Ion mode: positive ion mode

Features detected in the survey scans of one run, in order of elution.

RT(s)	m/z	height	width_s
983	136.023	1.3e1	10
983	101.508	7.1e0	7
983	406.936	4.1e0	6
984	526.430	1.5e1	7
984	392.282	6.8e0	13
984	282.208	4.9e0	8
984	556.434	4.1e0	7
985	177.051	3.0e0	12
985	479.364	2.0e0	6
986	187.124	6.2e0	13
986	100.116	4.1e0	16
987	146.980	1.6e1	8
987	335.279	1.1e1	15
987	113.069	4.1e0	8
987	211.169	3.0e0	6
988	144.981	3.2e1	56
988	100.012	1.0e1	12
988	124.081	9.9e0	7
988	158.154	4.1e0	8
988	556.434	4.1e0	7
988	350.248	3.2e0	9
989	284.295	8.1e0	7
989	141.985	6.5e0	10
989	133.978	5.1e0	9
990	124.087	9.1e0	17
991	105.955	1.6e1	15
991	153.125	4.1e0	14
991	102.609	2.0e0	8
992	103.956	3.0e1	32
992	453.777	5.1e0	6
992	143.100	5.1e0	7
992	379.315	4.1e0	9
992	394.345	3.9e0	6
993	149.026	7.1e0	4
993	120.054	6.1e0	5
994	170.097	2.7e1	8
994	102.130	1.9e1	8
995	103.082	6.8e0	6
995	570.453	6.1e0	6
995	656.518	5.1e0	4
996	136.023	1.3e1	4
997	142.096	2.1e1	16
997	236.167	6.1e0	5
998	102.071	2.5e1	16
998	171.152	1.4e1	7
998	184.989	1.0e1	10
999	108.905	1.8e1	18
1002	171.146	1.0e1	9
1003	149.022	2.1e1	6
1003	396.328	7.1e0	8
1004	392.289	3.3e1	7
1004	105.953	1.4e1	28
1005	526.419	4.1e0	9
1006	102.087	2.7e1	8
1009	177.050	2.0e0	8
1011	438.366	3.0e0	14
1013	612.170	2.5e1	6
1013	136.016	5.1e0	6
1017	482.410	3.0e0	8
1018	147.936	1.9e1	7
1019	111.014	1.1e1	6
1021	392.280	3.0e0	7
1022	539.161	2.2e1	6
1022	172.156	3.0e0	5
1023	391.271	1.5e1	8
1024	105.957	1.2e1	16
1025	228.195	3.4e1	7
1025	236.966	1.1e1	9
1025	195.120	3.0e0	8
1026	149.023	7.1e0	7
1026	187.129	4.1e0	5
1026	179.059	3.0e0	9
1026	114.092	3.0e0	9
1027	236.957	1.2e1	6
1027	143.957	1.0e1	9
1027	171.146	8.2e0	10
1028	108.907	1.1e1	10
1028	179.059	3.0e0	9
1029	149.933	2.5e1	32
1029	146.978	1.7e1	17
1029	124.084	6.1e0	15
1029	130.154	3.0e0	10
1030	106.906	1.2e1	13
1032	391.286	1.0e1	6
1032	112.017	6.1e0	11
1032	453.785	4.1e0	9
1035	100.075	4.1e0	16
1035	182.964	3.0e0	16
1036	143.962	9.1e0	12
1037	570.454	3.0e0	7
1039	100.506	4.1e0	9
1039	482.404	4.1e0	10
1042	236.960	1.6e1	9
1043	335.281	5.1e0	6
1045	103.085	6.5e0	5
1046	116.105	2.0e0	7
1047	106.906	1.3e1	14
1048	142.098	1.1e1	6
1048	391.278	5.1e0	10
1049	338.337	9.1e0	12
1050	570.471	5.1e0	4
1050	111.016	4.1e0	7
1051	149.934	3.0e1	8
1052	147.931	3.4e1	36
1052	352.304	3.0e0	6
1053	108.905	1.3e1	27
1053	113.108	4.1e0	5
1055	112.089	1.0e1	7
1056	182.188	6.1e0	6
1056	136.022	4.1e0	16
1057	103.127	8.1e0	5
1057	122.094	7.1e0	8
1059	124.086	1.1e1	6
1059	111.092	7.1e0	7
1060	685.200	1.5e1	10
1060	570.448	6.1e0	9
1060	103.137	4.1e0	10
1060	114.091	3.0e0	10
1061	338.343	1.3e1	7
1061	712.223	1.3e1	8
1061	489.341	1.3e1	9
1061	531.370	1.3e1	8
1061	487.358	1.1e1	6
1061	215.121	3.0e0	4
1062	252.880	1.2e1	6
1062	385.294	8.0e0	9
1063	229.141	1.8e1	6
1063	498.899	1.6e1	8
1063	326.875	1.4e1	6
1063	250.176	1.0e1	8
1063	459.319	1.0e1	9
1064	362.920	2.9e1	6
1064	264.926	6.1e0	8
1064	787.239	5.9e0	6
1064	123.052	3.0e0	7
1065	234.960	3.1e1	10
1065	236.958	2.9e1	8
1065	147.931	2.6e1	11
1065	698.215	2.2e1	5
1065	158.153	6.3e0	8
1065	760.693	3.0e0	8
1067	598.832	9.1e0	6
1067	484.862	7.1e0	4
1067	126.088	4.9e0	6
1071	225.884	3.3e1	5
1071	195.994	3.0e1	6
1074	171.971	3.1e1	15
1074	361.786	2.4e1	10
1074	278.897	2.2e1	9
1074	245.869	1.8e1	7
1074	122.966	1.7e1	6
1074	131.934	1.3e1	9
1075	217.861	2.9e1	5
1075	204.965	2.7e1	19
1075	330.792	2.3e1	7
1075	716.553	2.1e1	6
1075	238.369	1.5e1	4
1076	218.867	1.8e1	10
1076	146.982	1.8e1	6
1076	303.339	1.7e1	6
1077	415.780	3.4e1	9
1077	425.770	2.4e1	7
1078	636.593	2.9e1	9
1078	712.536	2.2e1	10
1078	127.455	2.1e1	9
1078	786.483	1.7e1	10
1078	748.505	1.5e1	9
1078	610.630	1.3e1	5
1079	479.686	3.2e1	6
1079	522.677	2.9e1	15
1079	291.819	2.7e1	5
1079	718.507	1.7e1	8
1080	412.784	3.2e1	8
1080	474.683	3.1e1	8
1080	671.571	3.0e1	12
1080	635.590	2.0e1	6
1080	377.779	1.9e1	10
1081	404.761	3.4e1	7
1081	297.871	3.1e1	6
1081	641.596	2.9e1	8
1081	110.957	2.9e1	8
1081	708.533	2.5e1	9
1081	632.594	2.5e1	10
1081	285.893	2.2e1	8
1081	668.564	2.0e1	12
1081	624.601	1.9e1	6
1081	374.768	1.9e1	9
1081	295.877	1.9e1	13
1081	663.558	1.8e1	11
1081	686.543	1.7e1	8
1083	418.783	3.1e1	9
1083	518.672	3.1e1	8
1083	830.443	1.5e1	12
1084	638.606	3.3e1	8
1084	442.744	3.3e1	10
1084	707.538	2.1e1	10
1084	634.590	2.1e1	7
1084	728.529	1.7e1	7
1084	695.553	1.7e1	10
1084	762.487	1.6e1	8
1084	264.872	1.6e1	12
1085	521.672	3.0e1	9
1085	403.752	3.0e1	10
1085	783.480	2.2e1	9
1085	176.971	1.9e1	14
1085	829.463	1.8e1	9
1085	705.540	1.5e1	7
1085	842.433	1.4e1	9
1085	860.425	1.2e1	5
1085	110.981	1.1e1	10
1086	523.673	3.3e1	6
1086	548.649	2.5e1	10
1086	624.579	2.1e1	9
1086	790.457	1.7e1	5
1086	665.549	1.7e1	9
1086	347.888	1.0e1	12
1087	126.963	2.6e1	4
1087	591.644	2.2e1	11
1087	515.670	2.2e1	8
1087	747.498	1.9e1	11
1087	680.557	1.9e1	6
1087	811.472	1.7e1	9
1088	545.631	2.8e1	12
1088	638.577	2.6e1	6
1088	438.760	2.0e1	16
1088	681.574	1.6e1	7
1088	714.543	1.5e1	5
1088	471.793	1.3e1	6
1089	440.751	2.3e1	19
1090	568.670	1.9e1	8
1090	543.642	1.8e1	7
1091	381.835	2.4e1	9
1091	550.651	2.1e1	5
1092	126.967	2.6e1	4
1092	427.750	1.1e1	10
1093	440.763	2.2e1	9
1093	124.954	1.8e1	10
1093	521.661	1.7e1	6
1094	406.755	2.8e1	7
1094	448.758	2.5e1	6
1094	176.974	1.3e1	4
1096	444.762	3.2e1	17
1096	377.841	1.8e1	13
1097	100.960	1.8e1	5
1097	135.970	7.1e0	7
1098	223.985	1.4e1	14
1098	580.628	1.2e1	5
1099	383.837	3.3e1	23
1099	386.833	3.0e1	26
1099	447.756	2.7e1	13
1099	142.993	2.6e1	11
1099	265.865	2.3e1	12
1099	523.686	1.5e1	9
1100	385.842	3.1e1	9
1101	408.774	2.8e1	6
1101	483.716	1.3e1	8
1101	110.974	1.2e1	18
1102	404.743	1.8e1	7
1102	329.810	1.6e1	9
1102	272.861	1.2e1	8
1102	797.486	7.1e0	13
1103	380.839	3.4e1	23
1103	137.965	2.3e1	4
1103	343.897	1.1e1	7
1105	263.864	1.7e1	8
1105	128.032	5.1e0	11
1105	683.557	5.1e0	8
1106	341.817	1.7e1	13
1107	381.841	2.5e1	27
1107	477.698	1.3e1	8
1107	642.617	1.2e1	6
1107	331.848	1.1e1	7
1107	329.832	1.0e1	7
1107	286.852	6.1e0	8
1108	259.857	2.8e1	9
1108	454.742	1.6e1	15
1108	223.063	1.1e1	6
1108	195.989	7.1e0	7
1109	297.079	2.4e1	11
1109	445.762	1.9e1	9
1110	108.958	1.5e1	10
1110	399.746	1.2e1	10
1110	541.649	6.1e0	7
1111	125.967	2.3e1	16
1111	124.959	1.5e1	20
1111	712.551	6.1e0	6
1112	248.858	1.1e1	20
1113	163.939	1.8e1	13
1113	126.962	1.2e1	9
1113	116.949	1.0e1	9
1114	142.989	3.4e1	21
1115	100.957	1.7e1	7
1115	378.836	1.5e1	5
1115	294.868	1.2e1	9
1116	185.984	3.0e1	19
1116	301.857	2.2e1	9
1116	147.950	2.1e1	9
1116	489.735	1.1e1	10
1117	401.737	1.0e1	8
1118	408.785	1.2e1	7
1118	102.963	1.2e1	12
1118	479.728	8.2e0	13
1120	128.952	3.4e1	7
1120	377.836	1.4e1	7
1121	306.882	1.5e1	8
1122	137.962	2.5e1	19
1122	103.962	1.6e1	18
1122	116.955	1.4e1	11
1122	286.846	1.0e1	9
1122	545.659	9.1e0	9
1122	377.851	9.1e0	10
1122	513.684	6.1e0	10
1123	159.961	2.2e1	7
1123	155.005	1.4e1	11
1123	338.823	1.1e1	10
1123	299.083	1.1e1	10
1123	163.967	1.1e1	14
1124	178.988	9.9e0	7
1127	627.601	4.1e0	7
1128	159.965	2.0e1	9
1128	381.831	1.3e1	6
1128	113.939	1.1e1	9
1128	347.817	7.1e0	11
1129	236.936	9.1e0	11
1130	384.833	1.9e1	7
1130	149.938	1.5e1	6
1130	156.965	1.2e1	15
1130	262.853	1.0e1	9
1130	256.858	9.4e0	12
1130	113.936	8.1e0	6
1131	379.831	1.2e1	10
1131	453.781	7.1e0	8
1131	118.941	6.1e0	14
1132	135.946	1.2e1	9
1132	448.765	8.2e0	8
1132	223.989	7.1e0	10
1132	474.751	7.1e0	8
1134	383.841	1.5e1	10
1134	358.825	9.1e0	8
1134	248.859	7.1e0	4
1135	128.027	7.6e0	8
1136	117.937	3.2e1	11
1136	146.954	2.2e1	17
1136	161.967	1.8e1	20
1136	113.941	1.3e1	5
1136	338.807	6.1e0	10
1137	163.937	1.6e1	6
1138	380.844	1.8e1	13
1138	298.085	9.1e0	11
1138	260.887	8.7e0	12
1138	296.860	5.1e0	6
1139	147.954	2.3e1	5
1139	116.954	1.5e1	12
1140	381.832	1.4e1	6
1140	304.841	1.1e1	6
1140	492.811	4.1e0	8
1141	383.834	1.7e1	8
1141	179.070	1.2e1	13
1141	250.858	7.1e0	13
1141	119.975	5.1e0	11
1141	557.654	4.1e0	10
1142	128.949	3.2e1	17
1142	125.963	2.3e1	21
1142	408.776	1.9e1	9
1142	195.907	1.4e1	18
1142	298.859	1.1e1	11
1142	441.751	8.1e0	8
1142	111.973	4.1e0	6
1143	130.964	2.1e1	14
1143	343.813	1.5e1	14
1143	221.080	1.4e1	10
1143	900.446	3.0e0	6
1144	259.889	6.1e0	9
1145	100.960	1.6e1	29
1145	491.737	1.0e1	6
1145	102.963	7.7e0	12
1145	601.641	5.1e0	9
1146	126.971	1.1e1	21
1146	490.731	8.2e0	8
1147	147.949	3.4e1	21
1147	140.951	2.7e1	21
1147	248.856	7.1e0	8
1147	105.963	5.1e0	14
1147	400.770	3.0e0	9
1148	163.940	1.8e1	8
1148	451.738	5.1e0	7
1149	118.944	1.0e1	11
1149	244.884	9.1e0	8
1149	423.896	8.1e0	5
1149	642.589	3.0e0	11
1150	108.960	1.1e1	23
1150	107.950	3.0e0	8
1151	128.027	8.7e0	17
1151	100.935	5.1e0	13
1152	113.937	1.5e1	8
1152	298.081	1.3e1	12
1152	262.847	1.1e1	11
1152	124.960	1.0e1	20
1153	379.843	1.1e1	14
1153	153.955	7.1e0	8
